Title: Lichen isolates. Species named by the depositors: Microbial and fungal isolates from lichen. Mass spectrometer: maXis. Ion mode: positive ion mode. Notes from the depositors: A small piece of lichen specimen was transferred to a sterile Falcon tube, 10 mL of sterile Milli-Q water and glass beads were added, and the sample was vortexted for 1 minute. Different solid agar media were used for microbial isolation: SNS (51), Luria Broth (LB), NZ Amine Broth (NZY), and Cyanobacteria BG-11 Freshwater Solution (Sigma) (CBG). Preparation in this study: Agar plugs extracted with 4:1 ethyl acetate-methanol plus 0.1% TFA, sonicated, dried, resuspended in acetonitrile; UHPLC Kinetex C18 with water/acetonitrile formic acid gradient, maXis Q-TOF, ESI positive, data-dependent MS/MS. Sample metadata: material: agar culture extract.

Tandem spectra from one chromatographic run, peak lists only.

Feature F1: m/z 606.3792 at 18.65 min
109.1082/0.29;145.0714/0.36;173.0812/1.00;232.1243/0.35;251.0002/0.26;289.2094/0.29;306.1410/0.33;338.1469/0.31;339.2971/0.27;340.2914/0.26;419.3061/0.28;419.9964/0.30;437.2976/0.30;442.2605/0.28;455.3612/0.27;461.3140/0.29;503.4092/0.33;521.9307/0.33;525.2692/0.28;548.3345/0.29;551.5037/0.31;556.4742/0.29;585.4595/0.31;603.4087/0.85;603.5881/0.42;603.9080/0.29;604.4144/0.41;604.4918/0.38

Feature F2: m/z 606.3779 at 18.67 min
155.0993/0.17;169.2212/0.20;173.0786/1.00;178.1123/0.18;199.1252/0.18;221.0812/0.17;223.0985/0.16;305.1736/0.17;306.9533/0.18;310.3118/0.16;320.9463/0.17;323.3004/0.17;344.2465/0.18;354.0087/0.22;360.1278/0.16;388.2797/0.19;421.3184/0.17;437.7145/0.16;455.1621/0.20;508.5248/0.17;519.8236/0.18;541.7507/0.20;595.4039/0.16;603.4147/0.41;603.5566/0.26;603.9104/0.17;604.4138/0.70;604.4828/0.21

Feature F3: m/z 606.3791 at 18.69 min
146.9137/0.16;147.0634/0.27;173.0781/1.00;174.0766/0.16;175.0997/0.16;197.1165/0.15;197.9669/0.20;239.1024/0.16;243.2784/0.18;312.2275/0.18;342.7047/0.18;344.2503/0.19;355.0653/0.38;389.2884/0.17;401.9844/0.16;411.3887/0.16;435.2902/0.20;439.1482/0.16;459.7897/0.16;480.7743/0.19;499.3854/0.15;549.1838/0.18;593.4287/0.18;595.4286/0.29;603.4150/0.46;603.9202/0.23;604.4155/0.77;604.5044/0.33

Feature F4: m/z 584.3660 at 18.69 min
95.0888/0.46;149.0614/0.42;201.2062/0.62;217.0984/0.57;239.2347/0.58;245.7808/0.42;307.2115/0.43;315.2241/0.45;335.0507/0.61;371.1649/0.54;403.2584/0.64;461.7679/0.65;472.2499/0.52;524.4126/0.61;535.0496/0.43;564.2253/0.64;566.5870/0.44;574.3787/0.51;581.9044/0.48;582.2910/0.38;582.3953/1.00;582.4760/0.39

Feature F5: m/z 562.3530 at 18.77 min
133.0823/0.20;177.1046/0.18;188.1011/0.19;221.1379/0.17;254.2116/0.17;299.2575/0.23;310.2964/0.18;322.7498/0.19;426.1863/0.20;439.2862/0.22;458.4851/0.18;469.2231/0.17;492.7540/0.18;501.3993/0.17;514.3929/0.17;525.8681/0.18;533.6514/0.17;543.4343/0.18;547.4645/0.18;549.4875/0.17;549.8328/0.21;551.3756/0.23;551.8705/0.19;552.3746/0.21;559.3955/1.00;559.8851/0.31;559.9977/0.19;560.3832/0.75

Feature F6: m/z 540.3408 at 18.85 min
132.9902/0.22;217.1009/0.25;243.1665/0.24;251.1297/0.25;350.9332/0.21;366.7794/0.26;418.2474/0.23;441.2947/1.00;448.8315/0.21;455.3252/0.21;458.9064/0.22;493.3057/0.22;511.5386/0.24;512.1576/0.21;520.4362/0.28;529.3571/0.35;530.4048/0.22;537.2639/0.34;537.3696/0.30;537.4295/0.24;537.5330/0.26;537.5771/0.42;537.8787/0.39;538.1323/0.22;538.3926/0.29

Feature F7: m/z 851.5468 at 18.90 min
189.1404/0.53;193.1740/0.80;207.1331/0.53;217.1096/0.57;240.9712/0.73;263.1425/0.71;325.2180/1.00;327.1556/0.63;337.1307/0.73;380.2737/0.54;408.8978/0.74;409.9852/0.77;438.4229/0.67;469.2229/0.54;511.0755/0.59;515.4359/0.54;523.3923/0.51;551.1588/0.59;691.9787/0.51;702.4899/0.54;765.4960/0.51;788.5425/0.54;793.5751/0.54;804.6650/0.51;805.8793/0.53;809.6128/0.51;847.6830/0.54;849.6211/0.87

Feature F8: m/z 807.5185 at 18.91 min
146.1204/0.85;150.1277/0.67;152.0458/0.85;195.1431/0.88;197.1082/0.79;210.9922/0.75;228.1120/1.00;252.1466/0.85;261.1188/0.67;311.3033/0.94;331.8670/0.77;334.9197/0.81;339.0924/0.79;361.2734/0.69;367.3098/0.71;374.2583/0.79;375.2906/0.94;389.2964/0.94;442.2990/0.71;563.1529/0.83;599.5052/0.81;620.5150/0.98;730.0391/0.85;736.4905/0.75;767.5625/0.69;774.5540/0.69;783.5482/0.88;803.7562/0.85

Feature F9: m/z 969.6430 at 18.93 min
99.0896/0.97;114.0277/0.92;173.0856/1.00;214.9719/0.62;235.2130/0.63;242.1500/0.72;274.0734/0.62;280.1166/0.68;291.9516/0.73;304.9658/0.70;326.9579/0.73;355.0735/0.62;499.3727/0.68;507.3436/0.72;535.4232/0.65;537.4008/0.63;541.1262/0.67;565.3376/0.73;683.0186/0.73;748.2754/0.65;781.9172/0.70;911.1603/0.77;913.6373/0.65;928.5880/0.80;928.6851/0.92;967.7429/0.72;967.8530/0.68;967.9597/0.68

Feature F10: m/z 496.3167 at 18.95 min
133.0845/0.29;141.0295/0.26;142.9387/0.28;155.0919/0.28;217.1161/0.24;232.9441/0.23;255.3011/0.24;275.2343/0.23;276.1596/0.24;294.2071/0.23;315.1464/0.27;322.7425/0.23;327.0620/0.27;445.1415/0.24;446.3812/0.28;455.3125/1.00;456.2047/0.26;456.3691/0.24;457.3324/0.27;473.3406/0.22;475.4128/0.26;477.4156/0.44;485.8459/0.26;489.8068/0.24;493.8235/0.32;494.3052/0.26;494.4285/0.31;494.5262/0.38

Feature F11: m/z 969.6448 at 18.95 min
107.9679/0.79;164.9224/0.85;265.1611/0.74;283.0454/0.64;295.0202/0.79;301.2888/0.66;387.9230/1.00;399.1124/0.74;401.2266/0.71;429.2280/0.84;439.2192/0.64;447.4715/0.69;497.2706/0.80;504.1070/0.62;508.0248/0.77;536.3995/0.74;541.3804/0.74;589.7883/0.85;641.2311/0.69;645.4768/0.62;667.8824/0.67;677.0387/0.62;682.0092/0.67;757.5153/0.72;898.8250/0.87;899.5411/0.64;966.8816/0.69;967.8561/0.71

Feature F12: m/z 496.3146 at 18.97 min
130.1526/0.31;131.0488/0.31;210.9923/0.35;217.1132/0.41;221.1408/0.34;270.2446/0.37;298.1600/0.31;298.2597/0.40;303.9237/0.46;318.7964/0.36;338.2170/0.34;352.4116/0.31;357.9633/0.34;358.3211/0.33;388.2799/0.31;397.1863/0.33;427.3104/0.36;428.3460/0.31;433.1337/0.49;439.2860/0.37;443.3048/0.35;455.3131/1.00;456.3168/0.51;493.2170/0.39;493.4214/0.49;493.8678/0.33;494.3324/0.44;494.5685/0.65

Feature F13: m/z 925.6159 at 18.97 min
132.1104/0.19;213.1604/0.17;222.1305/0.21;223.0612/0.18;261.1270/0.16;330.8851/0.15;336.2323/0.16;360.0299/0.17;446.1626/0.16;453.7325/0.18;455.3118/0.15;467.3020/0.15;470.3143/0.16;481.3687/0.16;491.3719/0.18;511.2961/0.21;520.1371/0.16;546.3564/0.16;560.4450/0.15;586.0867/0.16;729.6519/0.15;753.5927/0.15;760.4900/0.26;778.3975/0.16;921.7105/0.17;922.0158/1.00;923.2031/0.18;924.0061/0.20

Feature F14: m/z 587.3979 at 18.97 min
123.1092/0.45;130.1571/0.46;171.0932/0.45;173.0764/0.88;197.0356/0.49;217.0751/0.51;249.1436/0.48;261.1060/0.48;315.1747/0.48;323.9666/0.41;329.1387/0.40;371.1612/0.42;375.2331/0.40;405.3477/0.42;407.3337/0.51;410.8037/0.49;473.2585/0.55;482.2989/0.43;513.4767/0.51;541.3897/0.41;546.4262/0.41;554.3784/0.46;568.4080/0.43;570.4313/0.46;584.3678/0.41;584.4948/0.46;584.8703/0.47;585.8555/1.00

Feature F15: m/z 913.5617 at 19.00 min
127.0382/0.41;165.9261/0.38;189.0196/0.42;206.1148/0.43;232.9840/0.39;264.1836/0.53;304.9764/0.43;313.2558/0.38;325.1611/0.44;343.9777/0.41;365.0974/0.65;455.2522/0.41;455.3149/0.38;473.2417/0.43;481.3819/0.39;496.3353/0.39;527.5221/0.55;645.3583/1.00;657.3613/0.61;659.3788/0.77;660.3556/0.37;810.5146/0.43;871.8863/0.47;887.6429/0.38;909.6354/0.59;909.7710/0.40;911.6005/0.91;911.8489/0.50

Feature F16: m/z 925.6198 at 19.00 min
50.0806/0.21;219.1359/0.21;221.1618/0.22;232.9870/0.21;269.9276/0.23;311.1949/0.19;331.0303/0.21;331.2875/0.19;341.9430/0.19;358.3097/0.19;386.9951/0.18;421.2293/0.30;455.3159/0.21;470.3102/0.18;474.2381/0.18;564.8932/0.19;588.3834/0.18;655.5647/0.18;658.3195/0.21;707.6490/0.27;722.5411/0.21;761.4987/0.20;789.9902/0.39;801.8511/0.20;890.1768/0.18;898.4265/0.20;922.0026/1.00;923.0161/0.94

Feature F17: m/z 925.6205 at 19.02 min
107.9681/0.21;133.0847/0.18;179.2328/0.17;213.0532/0.17;247.0874/0.17;264.1772/0.29;267.9953/0.27;276.1469/0.17;282.0484/0.19;341.9210/0.24;342.0057/0.19;357.0719/0.21;389.2420/0.24;406.9809/0.19;426.2977/0.20;439.2784/0.18;455.3288/0.23;503.4129/0.25;573.3834/0.23;634.1553/0.19;678.9730/0.20;772.6287/0.20;789.9792/0.19;790.0368/0.18;806.6266/0.19;922.0084/1.00;923.0254/0.41;923.9063/0.21

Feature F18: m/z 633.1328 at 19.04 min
113.1303/0.37;161.1357/0.49;181.9526/0.60;219.2445/0.32;225.0350/0.36;281.0497/0.39;282.0550/0.43;286.0026/0.35;296.9238/0.34;299.0656/0.39;325.9073/0.32;343.0215/0.32;356.0788/0.32;359.0446/0.34;374.1002/0.30;496.6979/0.32;496.9197/0.31;506.3570/0.30;565.3936/0.32;567.0701/0.35;589.5027/0.32;612.6365/0.35;613.5927/0.34;616.5840/0.36;624.9648/0.35;631.1080/0.93;631.4351/1.00;631.5386/0.43

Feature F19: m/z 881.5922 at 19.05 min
118.8685/0.14;148.0764/0.20;159.8195/0.20;175.1075/0.19;210.9863/0.14;217.1056/1.00;218.1124/0.20;219.8786/0.15;232.9713/0.16;317.1351/0.16;329.1853/0.14;339.8953/0.23;353.0057/0.16;373.9269/0.20;427.3823/0.17;443.2158/0.18;455.3123/0.42;463.3344/0.15;463.3730/0.18;467.3834/0.18;481.3941/0.15;540.8569/0.19;600.5140/0.15;636.1402/0.15;778.3524/0.15;806.3817/0.14;814.7684/0.15;817.5375/0.14

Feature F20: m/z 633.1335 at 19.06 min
186.1267/0.13;225.2736/0.14;226.0869/0.17;244.1698/0.13;247.1240/0.13;259.7467/0.13;282.0498/0.16;300.0561/0.13;301.1535/0.14;355.0809/0.16;356.0632/0.13;357.0589/0.13;359.7648/0.14;371.1003/0.25;373.1000/0.34;381.3022/0.13;409.2432/0.14;412.8993/0.13;427.9292/0.13;472.3356/0.13;490.5417/0.13;518.8295/0.16;557.8223/0.14;630.5485/0.15;631.0176/0.14;631.0984/0.25;631.4385/1.00;631.5762/0.30

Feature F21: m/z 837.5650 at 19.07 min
84.9186/0.36;109.1020/0.35;146.1185/0.44;171.1502/0.34;173.0775/1.00;175.1310/0.34;211.1277/0.42;255.9467/0.41;301.2157/0.42;308.9753/0.36;317.9504/0.42;319.7061/0.41;330.1824/0.36;385.1908/0.37;395.1571/0.38;407.1521/0.38;455.3144/0.47;465.2852/0.48;482.9931/0.44;567.4297/0.39;578.4443/0.48;616.5437/0.35;647.1910/0.34;747.8813/0.34;748.0174/0.46;776.4868/0.34;825.9293/0.34;835.7548/0.37

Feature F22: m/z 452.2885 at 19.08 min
116.9793/0.62;119.0855/0.88;123.0427/0.61;156.1369/0.62;170.9992/0.62;173.0833/0.80;188.9424/0.61;214.0064/0.58;227.1506/0.62;239.2282/0.61;245.0477/0.67;265.1703/0.70;289.1823/0.56;303.2780/0.70;313.1702/0.67;313.2125/0.59;314.2913/0.56;329.1447/0.56;346.7655/0.69;387.1778/0.70;394.2041/0.67;397.7886/0.61;404.2175/0.91;441.3320/0.78;445.8842/0.72;449.3330/1.00;450.2913/0.64;450.3419/0.61

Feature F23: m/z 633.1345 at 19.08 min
129.9915/0.10;189.1836/0.13;206.1432/0.11;263.1458/0.10;277.2490/0.09;277.8260/0.11;299.0702/0.15;364.3330/0.09;366.0789/0.10;371.0930/0.10;373.0986/0.23;408.2170/0.10;447.1075/0.11;448.1057/0.17;451.2600/0.10;463.1936/0.09;479.3268/0.10;524.6227/0.10;536.0541/0.10;540.3622/0.12;545.0407/0.10;563.0775/0.09;585.4029/0.10;626.0016/0.13;629.2670/0.10;629.4868/0.10;631.1159/0.12;631.4423/1.00

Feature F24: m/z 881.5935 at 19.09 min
129.9960/0.29;155.1044/0.19;181.1241/0.23;217.1055/1.00;218.1039/0.18;225.8844/0.19;294.9587/0.22;296.2900/0.17;296.9862/0.21;405.1274/0.20;424.2613/0.19;437.1524/0.20;452.4066/0.19;455.2679/0.19;456.3211/0.18;489.4282/0.21;495.5857/0.18;592.5005/0.21;615.5324/0.19;634.1495/0.20;646.3522/0.26;688.5067/0.22;747.3389/0.19;796.2859/0.23;798.5847/0.23;879.6875/0.30;879.7748/0.22;879.8277/0.18

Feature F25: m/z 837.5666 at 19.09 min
129.9824/0.52;164.9915/0.48;173.0791/1.00;193.0496/0.50;267.1192/0.68;274.1754/0.65;287.1152/0.67;322.7855/0.54;345.0782/0.57;370.3565/0.56;382.9917/0.51;403.2747/0.48;407.2314/0.48;408.3387/0.48;455.3154/0.54;464.3594/0.61;487.1587/0.49;561.4728/0.50;592.4840/0.50;633.1544/0.48;701.1613/0.51;705.3099/0.56;744.4035/0.51;758.6774/0.48;825.7426/0.49;833.5540/0.73;833.7466/0.48;834.7910/0.61

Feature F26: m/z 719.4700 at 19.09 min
135.1221/0.56;137.1028/0.57;139.1121/0.51;149.1335/0.66;151.1465/0.50;193.1408/0.58;268.1449/0.49;333.2354/0.58;391.3040/0.51;439.2998/0.49;444.9192/0.55;460.9730/0.55;481.3727/0.56;510.0053/0.53;553.5025/0.51;575.4195/0.49;575.5020/0.65;576.5061/1.00;577.5103/0.85;633.1551/0.82;634.1425/0.68;661.3302/0.69;700.7186/0.60;715.6020/0.50;716.1505/0.81;716.5253/0.52;716.6939/0.51;717.5035/0.74

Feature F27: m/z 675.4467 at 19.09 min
69.9873/0.39;93.0734/0.43;140.8453/0.43;195.1487/0.43;217.1063/0.75;267.0541/0.39;273.1843/0.52;285.1020/0.38;293.6987/0.36;305.9814/0.36;396.2548/0.49;464.3123/0.43;477.3940/0.38;484.7718/0.46;488.3236/0.39;525.4755/0.42;554.3738/0.49;557.8754/0.49;560.1672/0.35;591.0508/0.36;591.5068/0.53;592.4952/0.54;653.6079/0.36;671.5781/0.42;672.4877/0.55;673.4488/0.38;673.4948/1.00;673.5712/0.48

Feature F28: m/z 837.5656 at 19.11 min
107.9699/0.45;136.1140/0.45;154.1143/0.48;168.0864/0.44;173.0782/1.00;175.0811/0.49;182.9608/0.43;217.1083/0.44;240.9772/0.57;245.0760/0.43;251.9094/0.49;273.2103/0.51;375.2868/0.43;403.2742/0.52;423.1341/0.43;436.9526/0.45;456.3093/0.53;547.4451/0.46;564.0360/0.51;651.4013/0.42;668.4427/0.42;763.5032/0.61;769.4544/0.42;786.5645/0.44;791.6917/0.47;811.8790/0.43;833.6409/0.48;834.7847/0.60

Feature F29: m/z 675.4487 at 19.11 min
107.9691/0.45;125.0757/0.49;217.1039/0.50;261.1508/0.48;304.9653/0.42;385.0858/0.48;388.2365/0.46;401.2184/0.50;434.9869/0.49;505.3139/0.43;529.4335/0.50;535.5007/0.49;537.5107/0.51;545.3840/0.48;553.8204/0.45;569.5612/0.50;591.4664/0.67;591.5029/1.00;591.7762/0.47;593.5109/0.46;629.4111/0.53;671.4897/0.54;671.5442/0.57;672.4946/0.73;673.3984/0.70;673.4377/0.47;673.4490/0.57;673.4874/0.57

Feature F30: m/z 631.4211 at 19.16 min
173.0726/0.86;183.1763/0.63;187.0786/0.46;193.0771/0.52;201.0735/0.61;244.1795/0.54;273.1841/0.48;281.0464/0.48;317.9545/0.47;337.8289/0.43;359.1427/0.47;371.0958/0.49;372.0877/0.50;385.2188/0.50;421.7883/0.45;552.5126/0.46;556.0430/0.50;571.5154/0.48;576.5129/0.46;592.2462/0.58;605.8913/0.49;627.5401/0.48;627.6133/0.58;629.3742/0.51;629.4313/0.52;629.4736/0.77;629.5187/1.00;629.6086/0.49

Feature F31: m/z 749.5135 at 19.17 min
155.0572/0.42;217.1043/0.44;230.1365/0.40;239.0162/0.47;239.2369/0.66;316.1223/0.52;401.3301/0.37;441.3002/0.50;455.3091/0.42;463.2746/0.39;497.2438/0.43;510.1308/0.39;511.3138/0.41;549.4819/1.00;575.0228/0.38;577.5312/0.65;679.4540/0.47;689.2166/0.38;710.3453/0.39;710.9661/0.39;711.3690/0.78;713.3882/0.44;729.5118/0.41;729.6999/0.68;746.5766/0.63;747.4011/0.75;747.5389/0.43;747.5911/0.66

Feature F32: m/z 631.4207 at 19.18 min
125.1313/0.41;149.1293/0.55;173.0852/0.39;174.0844/0.36;181.0775/0.43;187.9698/0.35;197.1275/0.36;217.1041/0.47;281.0562/0.35;285.0175/0.40;303.7637/0.40;313.3149/0.39;326.3385/0.35;330.6530/0.36;337.1815/0.46;338.1214/0.37;338.2276/0.39;364.7619/0.37;387.1860/0.45;403.1661/0.41;455.3020/0.36;487.0526/0.39;532.4189/0.35;573.1815/0.41;604.4514/0.51;629.3559/0.38;629.5110/1.00;629.5657/0.63

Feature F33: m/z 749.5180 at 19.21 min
81.9356/0.45;137.1400/0.44;165.0093/0.48;173.0740/0.86;181.9532/0.50;184.0807/0.49;235.2066/0.45;316.9474/0.57;320.1908/0.48;399.1440/0.51;448.3006/0.47;455.3048/0.68;463.0518/0.49;471.2901/0.49;491.3319/0.47;496.1393/0.45;532.4653/0.47;549.4933/1.00;552.5098/0.55;564.4759/0.45;569.3714/0.48;665.4616/0.57;687.4620/0.48;726.8585/0.47;729.1355/0.45;746.5880/0.78;746.6252/0.67;747.5743/0.66

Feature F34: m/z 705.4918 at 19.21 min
129.9823/0.65;133.0982/1.00;137.1307/0.92;171.9560/0.64;183.2140/0.89;184.9450/0.75;229.1924/0.62;270.9746/0.75;277.1464/0.83;324.8878/0.68;371.1581/0.75;417.0233/0.79;425.2577/0.62;433.9001/0.86;469.2873/0.59;478.3900/0.68;489.3001/0.62;493.4076/0.68;564.4985/0.83;565.5110/0.67;565.6635/0.68;625.4826/0.89;641.6240/0.75;691.5318/0.59;691.6328/0.62;701.4535/0.94;701.5593/0.64;703.4843/0.84

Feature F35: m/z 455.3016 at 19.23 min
131.1604/0.59;133.0868/0.59;141.9932/0.59;152.1611/0.63;162.8965/0.59;173.0777/0.68;175.0128/0.73;189.0193/0.84;190.9149/0.59;195.0652/0.63;214.2602/0.58;298.2906/0.62;333.1263/0.59;337.1526/0.59;345.0411/0.59;346.6846/0.63;349.1888/1.00;352.7815/0.74;362.2008/0.59;371.1653/0.88;371.2416/0.58;391.2505/0.63;437.4273/0.84;448.4145/0.58;452.4873/0.97;452.8041/0.61;453.3059/0.99;453.5048/0.65

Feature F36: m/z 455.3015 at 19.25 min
119.0878/0.60;173.0800/0.87;209.8689/0.69;217.1058/0.76;243.9431/0.64;248.1046/0.63;264.1603/0.78;267.1969/0.73;272.2242/0.63;315.1482/0.69;331.1672/0.60;336.0751/0.64;362.2612/0.97;365.0205/0.69;387.3623/0.66;396.3738/0.61;398.0471/0.60;418.4184/0.88;419.0538/0.92;427.4481/0.60;435.3730/0.88;438.3966/1.00;439.2666/0.85;439.4108/0.78;447.3485/0.70;452.2875/0.82;453.3014/0.69;453.7829/0.81

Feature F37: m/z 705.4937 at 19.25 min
99.0795/0.75;100.1243/0.57;167.0944/1.00;173.0841/0.82;175.1391/0.62;219.0234/0.76;256.1253/0.81;265.1544/0.59;271.1323/0.66;278.1243/0.59;295.7143/0.72;337.1363/0.71;353.2263/0.59;405.0187/0.74;480.2418/0.59;493.3190/0.65;529.4243/0.69;530.0015/0.62;531.3266/0.65;546.4582/0.57;559.4506/0.66;563.4918/0.87;645.5218/0.57;664.4656/0.66;686.9399/0.63;703.4636/0.91;703.5629/0.94;703.6291/0.66

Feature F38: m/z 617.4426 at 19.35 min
107.9654/0.43;139.0340/0.46;146.1109/0.44;173.0769/0.69;217.1047/0.64;262.2542/0.48;301.2149/0.36;304.7278/0.37;337.9007/0.37;367.1327/0.41;384.3075/0.44;401.3564/0.42;411.1327/0.39;422.3263/0.39;456.3713/0.39;465.1896/0.43;499.9884/0.43;510.6053/0.39;534.1821/0.45;540.3596/0.39;613.9206/0.54;614.3869/0.42;614.4886/0.53;615.1541/0.49;615.3516/0.59;615.4418/1.00;615.5016/0.72;615.5544/0.46

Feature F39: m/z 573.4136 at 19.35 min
111.0395/0.59;129.9882/0.53;187.1459/0.59;217.0963/0.88;218.1046/0.61;223.1421/0.59;250.1016/0.56;269.1255/0.61;300.2622/0.56;301.2563/0.64;327.2850/0.77;328.2783/0.56;330.2104/0.69;359.9602/0.58;400.2526/0.61;404.9091/0.58;472.3993/0.55;507.3677/0.78;527.4366/0.69;532.6743/0.56;552.5103/0.64;554.2914/0.58;554.5211/0.98;570.2955/0.63;570.4812/0.50;571.3215/0.77;571.3780/1.00;571.4493/0.61

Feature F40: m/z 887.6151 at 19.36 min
181.9492/0.09;185.1148/0.11;197.9773/0.08;203.2404/0.09;232.9725/0.08;300.0454/0.07;313.1905/0.09;315.0849/0.08;316.1663/0.08;318.9228/0.08;323.1273/0.09;353.2811/0.07;385.9950/0.08;421.3493/0.08;435.2510/0.07;450.4464/0.09;455.1603/0.07;455.3079/1.00;456.3186/0.20;469.2957/0.20;472.1873/0.08;479.3463/0.08;725.4127/0.07;807.8940/0.07;867.7059/0.07;883.8538/0.11;884.5330/0.08;884.8112/0.09

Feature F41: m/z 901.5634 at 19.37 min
137.1326/0.40;177.1303/0.37;192.1842/0.42;196.1028/0.40;207.1438/0.43;237.1198/0.54;245.2062/0.48;260.9378/0.43;348.2119/0.38;433.2274/0.43;441.2928/0.45;445.3542/0.45;455.2782/0.43;455.3143/0.39;469.2772/0.40;481.3578/0.54;617.0025/0.42;617.5662/0.47;645.3379/0.45;646.3481/0.58;648.3551/0.56;659.3431/1.00;739.5179/0.50;740.2955/0.38;843.7151/0.43;897.5472/0.52;897.8293/0.64;899.5560/0.56

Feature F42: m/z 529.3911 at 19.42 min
136.1048/0.11;139.1590/0.11;177.0171/0.11;216.1172/0.11;253.2034/0.10;261.1671/0.10;263.1813/0.10;291.2207/0.14;303.0014/0.11;328.3087/0.11;345.2104/0.11;355.2758/0.13;392.2631/0.10;439.3341/0.09;457.3817/0.10;466.6568/0.10;473.3494/0.13;489.4986/0.10;490.4414/0.10;510.1311/0.13;517.3945/0.12;519.5472/0.10;521.3635/0.10;524.9144/0.10;526.2904/0.10;526.3342/0.10;527.2925/0.11;527.3912/1.00

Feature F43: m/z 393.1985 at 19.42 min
152.1538/0.35;167.8028/0.47;176.0862/0.36;191.1736/0.41;208.9791/0.36;253.0799/0.35;258.7122/0.44;285.1255/0.39;311.3595/0.35;329.0520/0.38;350.3484/0.40;367.3289/0.57;373.6848/0.46;375.2177/0.40;379.3234/1.00;390.1294/0.38;390.2631/0.45;390.3716/0.48;391.1758/0.40;391.2603/0.32;391.2734/0.46;391.3766/0.36

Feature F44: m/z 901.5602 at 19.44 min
157.0338/0.10;239.1824/0.07;295.2184/0.09;313.2707/0.08;322.2241/0.08;331.1673/0.08;465.2602/0.08;470.2981/0.10;473.3101/0.07;478.4118/0.07;492.4239/0.07;537.4832/0.08;637.4161/0.08;645.3445/1.00;646.3370/0.19;647.3541/0.12;657.5984/0.07;659.3652/0.23;660.3671/0.13;801.1734/0.07;843.3535/0.07;869.9815/0.07;873.9546/0.07;875.1789/0.07;897.5416/0.13;897.6183/0.10;898.6333/0.09;899.7407/0.07

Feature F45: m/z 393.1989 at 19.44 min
167.0327/0.91;209.9122/0.72;242.9308/0.79;245.0823/0.87;299.2848/1.00;341.1441/0.74;345.1519/0.66;376.1792/0.75;390.2510/0.74;391.1863/0.74;391.2820/0.79

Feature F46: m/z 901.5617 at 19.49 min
235.1265/0.09;253.1932/0.07;299.2573/0.26;313.2688/0.07;330.2076/0.07;347.0832/0.14;365.1020/0.14;366.1083/0.07;441.3063/0.10;455.3014/0.08;469.3207/0.07;471.2979/0.07;481.3648/0.09;538.4733/0.10;539.2694/0.07;550.2840/0.08;631.3195/0.07;645.3419/1.00;646.3473/0.28;647.3399/0.13;659.3540/0.36;660.3562/0.18;661.3572/0.12;669.8163/0.07;723.4536/0.08;881.5067/0.07;899.5591/0.10;899.6976/0.11

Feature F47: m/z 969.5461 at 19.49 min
291.2200/0.09;301.0705/0.08;310.1693/0.07;341.3016/0.07;399.2586/0.06;401.1898/0.07;461.1085/0.15;514.3688/0.09;515.2991/0.07;535.4036/0.08;579.4690/0.07;660.3795/0.08;716.6013/0.07;755.9805/0.08;896.4971/0.07;898.5106/0.07;901.5845/1.00;901.6774/0.07;902.5836/0.31;903.5987/0.21;904.5908/0.09;923.5791/0.07;964.8071/0.07;965.6586/0.07;966.6663/0.08;966.8858/0.07;967.5974/0.08;967.6864/0.15

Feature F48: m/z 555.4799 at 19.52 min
95.0849/0.08;97.1004/0.09;105.0531/0.09;109.1033/0.18;123.1135/0.12;137.1307/0.16;166.1720/0.08;195.1513/0.09;217.1101/0.10;243.2250/0.14;244.2389/0.10;275.2605/0.10;285.2404/0.14;286.2334/0.09;286.2623/0.10;299.2567/0.95;300.2605/0.26;301.2506/0.13;311.0889/0.09;313.2741/0.91;314.2788/0.26;340.1486/0.09;369.2079/0.10;537.4092/0.08;537.4854/1.00;538.4827/0.67;539.4965/0.32;553.5038/0.09

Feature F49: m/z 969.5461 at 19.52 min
143.1100/0.10;171.1009/0.10;221.1051/0.09;251.1550/0.10;282.0449/0.09;309.1261/0.14;398.1544/0.13;402.3275/0.11;421.2325/0.09;509.1466/0.09;519.3336/0.10;579.4844/0.10;585.8984/0.09;591.4616/0.10;635.9445/0.11;640.8729/0.10;645.3482/0.22;659.3583/0.09;700.7179/0.09;866.7672/0.10;899.4272/0.09;901.3563/0.10;901.5862/1.00;901.9778/0.09;902.5803/0.56;903.5879/0.34;918.7628/0.10;924.5576/0.12

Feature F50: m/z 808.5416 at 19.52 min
79.1101/0.08;107.9658/0.08;137.1610/0.11;146.1173/1.00;147.0850/0.11;147.1013/0.10;150.1299/0.15;151.1292/0.11;155.1017/0.08;167.1176/0.09;181.0623/0.13;239.1283/0.08;243.9400/0.09;245.1664/0.09;283.0219/0.08;340.2293/0.11;353.2862/0.09;377.2576/0.11;392.3298/0.08;411.2488/0.10;411.2836/0.11;539.3397/0.11;554.6498/0.08;705.8168/0.08;753.6523/0.08;800.6607/0.10;804.8394/0.09;805.8053/0.09

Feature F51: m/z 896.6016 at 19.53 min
82.0689/0.09;233.0898/0.10;252.1717/0.09;265.1577/0.09;299.1091/0.10;299.2570/0.20;313.1671/0.11;313.2736/0.30;365.1046/0.13;375.1904/0.09;405.1412/0.12;441.2961/0.12;470.2838/0.09;477.5762/0.09;537.4883/0.48;538.4940/0.12;556.5123/0.11;610.5544/0.10;626.0650/0.09;645.2816/0.09;645.3432/1.00;646.3519/0.14;659.3604/0.49;660.3741/0.18;665.0714/0.09;832.6136/0.09;892.2725/0.10;896.6119/0.11
